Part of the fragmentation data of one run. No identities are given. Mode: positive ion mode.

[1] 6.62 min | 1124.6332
<pre>
1124.633|999
926.495|227
880.526|50
827.428|120
781.459|104
752.468|22
682.390|43
653.402|35
583.323|274
555.329|29
486.269|21
472.239|38
455.264|119
454.228|30
427.271|17
373.172|15
359.208|19
344.181|71
342.180|92
296.196|19
245.112|28
199.144|30
</pre>

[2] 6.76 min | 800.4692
<pre>
800.468|999
475.267|126
447.273|125
362.183|973
334.187|163
279.145|34
249.098|233
244.129|688
229.155|449
221.102|71
211.144|245
183.149|232
147.076|81
110.071|181
70.065|161
</pre>

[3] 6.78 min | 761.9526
<pre>
761.953|999
705.412|43
647.880|37
542.809|42
486.268|42
326.208|132
244.128|27
229.154|76
211.144|375
183.149|225
110.071|63
70.065|124
</pre>

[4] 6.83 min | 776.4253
<pre>
776.421|443
725.417|317
583.322|130
455.264|68
395.264|39
342.181|49
331.161|101
245.113|999
230.113|151
197.127|80
70.065|107
</pre>

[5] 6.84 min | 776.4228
<pre>
776.423|336
725.418|265
626.349|52
583.324|119
455.266|62
397.244|31
395.264|46
342.181|51
331.161|105
296.197|91
245.113|999
230.113|152
211.144|50
197.128|57
169.134|40
86.096|49
70.065|89
</pre>

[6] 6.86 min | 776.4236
<pre>
776.422|330
725.418|268
626.350|41
583.322|108
496.312|31
472.288|32
455.264|67
397.244|34
395.265|53
342.182|48
331.161|98
298.177|32
296.197|93
245.113|999
230.113|131
211.143|44
197.128|57
86.096|39
70.065|80
</pre>

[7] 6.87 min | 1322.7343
<pre>
1322.735|999
1078.628|56
950.571|20
926.499|27
827.429|329
593.366|23
583.324|69
496.313|148
478.305|11
455.265|28
397.244|61
342.181|11
</pre>

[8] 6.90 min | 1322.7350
<pre>
1322.734|999
1078.626|61
950.566|26
827.428|309
593.363|24
583.324|59
496.312|144
455.265|36
397.243|49
298.175|18
</pre>

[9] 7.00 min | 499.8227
<pre>
499.823|703
447.272|52
419.276|44
348.203|104
229.155|999
211.143|65
183.149|96
110.071|272
70.065|577
</pre>

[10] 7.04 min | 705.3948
<pre>
705.394|262
409.284|34
310.212|68
245.127|32
230.113|999
183.149|69
70.065|162
</pre>

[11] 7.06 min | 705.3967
<pre>
705.393|250
409.280|46
337.221|66
230.113|999
213.087|54
183.148|61
70.065|174
</pre>

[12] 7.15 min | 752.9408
<pre>
751.437|48
360.192|999
263.139|281
229.154|41
211.143|67
183.149|39
70.065|70
</pre>

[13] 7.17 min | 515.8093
<pre>
515.808|878
451.256|54
348.202|82
229.154|999
223.155|62
183.149|71
110.071|273
70.065|482
</pre>

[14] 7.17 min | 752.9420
<pre>
752.941|193
751.430|47
459.259|40
360.192|999
263.139|258
211.144|62
183.149|38
70.065|44
</pre>

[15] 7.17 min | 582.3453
<pre>
582.344|101
553.334|106
440.251|53
310.212|85
244.129|999
227.102|67
211.144|117
183.149|116
147.076|211
127.087|58
116.070|43
70.065|186
</pre>

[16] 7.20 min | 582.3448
<pre>
582.344|88
553.335|98
440.249|39
310.213|87
244.129|999
227.103|58
217.134|35
211.144|138
183.149|99
155.082|101
147.076|187
127.086|44
70.065|192
</pre>

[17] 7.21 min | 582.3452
<pre>
582.343|91
553.333|113
440.250|53
310.212|67
244.129|999
227.102|48
211.144|111
183.149|92
147.076|180
127.086|46
116.070|42
70.065|174
</pre>

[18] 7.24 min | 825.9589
<pre>
725.418|554
707.408|91
626.351|100
608.336|33
583.323|243
527.282|54
496.312|70
455.265|71
397.244|57
395.266|104
344.181|999
331.161|173
296.197|182
247.128|56
244.129|35
230.113|225
229.118|64
227.102|321
199.107|104
169.134|43
86.096|40
70.065|76
</pre>

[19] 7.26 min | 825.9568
<pre>
725.419|593
707.410|76
626.351|118
608.340|36
583.323|248
496.313|59
472.291|36
455.266|81
397.246|60
395.267|114
344.182|999
331.162|171
296.197|167
230.114|247
229.118|106
227.102|291
70.065|69
</pre>

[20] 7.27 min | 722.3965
<pre>
722.395|999
496.315|52
397.245|180
369.250|43
344.182|122
298.176|260
296.197|110
245.118|25
230.113|140
227.102|55
211.144|34
199.108|181
197.129|131
171.112|119
70.065|85
</pre>

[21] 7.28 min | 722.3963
<pre>
722.395|999
711.909|26
496.313|49
397.245|211
369.250|66
344.182|151
298.177|277
296.197|127
230.113|112
227.102|62
199.108|197
197.128|104
171.113|121
70.065|107
</pre>

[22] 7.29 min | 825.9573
<pre>
725.419|474
626.351|107
583.323|229
487.291|101
455.266|95
395.267|120
344.182|999
331.163|173
296.197|175
230.113|237
227.103|322
199.108|103
169.133|44
70.065|55
</pre>

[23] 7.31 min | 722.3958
<pre>
722.396|999
712.409|29
496.312|31
397.245|178
369.250|40
344.182|104
298.177|244
296.197|110
229.155|95
227.104|61
199.107|173
197.129|105
171.113|84
70.065|100
</pre>

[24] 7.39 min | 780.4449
<pre>
780.441|488
733.457|85
415.759|41
360.190|42
245.113|999
229.154|72
211.144|65
70.065|125
</pre>

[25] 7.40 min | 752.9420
<pre>
752.941|129
459.260|41
361.194|224
360.191|999
263.138|246
70.065|42
</pre>

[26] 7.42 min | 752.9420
<pre>
752.941|134
459.259|40
361.194|217
360.191|999
263.139|267
70.065|43
</pre>

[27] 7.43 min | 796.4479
<pre>
739.415|160
316.185|131
245.114|219
215.138|999
211.144|92
155.081|87
101.071|48
70.065|168
</pre>

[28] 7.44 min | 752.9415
<pre>
752.942|130
459.261|36
361.195|208
360.192|999
263.139|267
70.065|45
</pre>

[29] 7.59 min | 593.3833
<pre>
593.382|160
439.291|116
421.281|31
367.232|56
324.227|44
310.213|110
254.150|105
244.129|999
229.154|454
211.144|234
183.149|139
157.097|34
147.076|175
70.065|222
</pre>

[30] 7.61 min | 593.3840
<pre>
593.383|175
520.349|32
439.292|85
421.282|34
367.233|43
324.228|43
310.212|105
254.150|64
244.129|999
229.154|304
211.144|211
183.149|134
147.076|198
70.065|214
</pre>

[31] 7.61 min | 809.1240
<pre>
809.123|592
807.438|101
806.932|75
799.971|63
638.351|32
602.341|45
583.324|136
566.329|114
472.294|41
455.264|60
360.191|33
342.181|64
296.197|45
245.113|999
230.114|311
215.139|128
211.144|36
197.129|55
169.134|41
101.071|45
70.065|121
</pre>

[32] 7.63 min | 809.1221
<pre>
809.123|567
807.438|82
806.935|84
799.470|69
611.353|44
583.324|138
566.331|114
455.265|72
342.180|78
245.113|999
230.114|247
215.139|146
197.128|40
169.133|34
101.071|40
70.065|122
</pre>

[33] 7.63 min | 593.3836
<pre>
593.383|166
439.290|39
421.279|39
324.227|35
310.213|85
254.149|40
244.129|999
229.154|162
211.144|169
183.149|89
147.076|179
86.097|36
70.065|168
</pre>

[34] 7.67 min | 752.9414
<pre>
360.192|999
263.139|271
229.155|95
183.149|49
70.065|112
</pre>

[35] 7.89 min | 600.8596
<pre>
600.858|999
348.202|85
229.154|864
215.138|59
183.148|76
155.081|219
110.071|101
70.065|382
</pre>

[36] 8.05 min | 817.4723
<pre>
337.225|81
230.114|999
183.149|102
70.065|147
</pre>

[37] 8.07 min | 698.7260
<pre>
698.726|999
573.349|324
523.815|102
474.744|396
426.215|50
383.229|138
344.183|266
308.197|68
245.127|87
229.154|277
211.145|186
183.150|163
155.081|83
70.065|408
</pre>

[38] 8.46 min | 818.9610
<pre>
710.423|243
583.326|90
344.182|999
245.115|101
227.103|344
199.108|149
155.081|55
70.065|69
</pre>

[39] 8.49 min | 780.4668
<pre>
355.160|41
245.113|999
70.065|107
</pre>

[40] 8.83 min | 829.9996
<pre>
415.281|46
344.182|999
229.119|73
227.102|298
199.108|86
86.097|68
</pre>

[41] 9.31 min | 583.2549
<pre>
583.255|999
568.230|47
402.182|137
343.129|43
319.129|68
306.160|26
304.118|133
280.145|115
251.118|82
</pre>

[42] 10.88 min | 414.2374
<pre>
414.237|773
396.227|174
119.086|999
91.055|46
</pre>

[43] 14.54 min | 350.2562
<pre>
350.257|999
313.204|232
231.141|387
131.001|637
112.027|946
90.015|84
</pre>

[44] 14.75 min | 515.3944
<pre>
515.394|414
387.242|170
350.257|999
313.204|140
295.194|170
231.142|392
131.001|114
112.027|263
85.100|69
</pre>

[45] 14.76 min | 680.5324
<pre>
515.395|238
353.265|999
350.257|556
231.142|97
</pre>

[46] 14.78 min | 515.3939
<pre>
515.396|437
387.241|184
350.257|999
331.215|78
313.205|145
295.194|200
240.148|53
231.142|392
131.001|110
112.028|266
85.101|58
71.085|38
</pre>

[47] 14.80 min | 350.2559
<pre>
350.257|999
313.205|251
295.194|320
131.001|505
112.028|216
81.070|47
</pre>

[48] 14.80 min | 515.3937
<pre>
515.396|395
387.242|196
350.257|999
313.206|127
295.195|193
231.142|419
223.048|235
131.001|136
112.028|325
85.101|49
71.085|48
</pre>

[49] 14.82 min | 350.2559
<pre>
350.257|999
313.203|267
295.195|329
131.001|541
112.027|222
95.086|78
</pre>

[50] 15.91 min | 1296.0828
<pre>
977.938|273
660.290|370
659.286|999
637.305|37
</pre>

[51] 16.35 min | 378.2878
<pre>
378.289|999
341.237|300
323.226|283
223.049|104
131.001|448
</pre>

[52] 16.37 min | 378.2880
<pre>
378.289|999
341.237|253
323.227|291
131.002|425
95.085|108
</pre>

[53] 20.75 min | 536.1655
<pre>
536.164|149
519.139|163
503.107|242
415.036|77
359.029|53
344.977|112
341.020|69
326.967|155
299.062|686
281.051|999
265.020|53
225.043|92
221.085|142
207.032|97
149.045|461
147.066|543
</pre>

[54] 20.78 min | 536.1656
<pre>
536.163|166
519.138|150
503.107|246
415.037|83
359.029|46
344.976|108
341.017|62
326.966|143
299.061|660
281.051|999
265.019|56
239.095|56
225.042|93
223.064|68
221.084|134
149.045|421
147.066|470
73.047|324
</pre>

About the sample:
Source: Burkholderia multivorans
Acquired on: impact II
Sample: extract: solid-phase extraction; strain: CF1; medium: LB; treatment: untreated control; time: 24 h
Study: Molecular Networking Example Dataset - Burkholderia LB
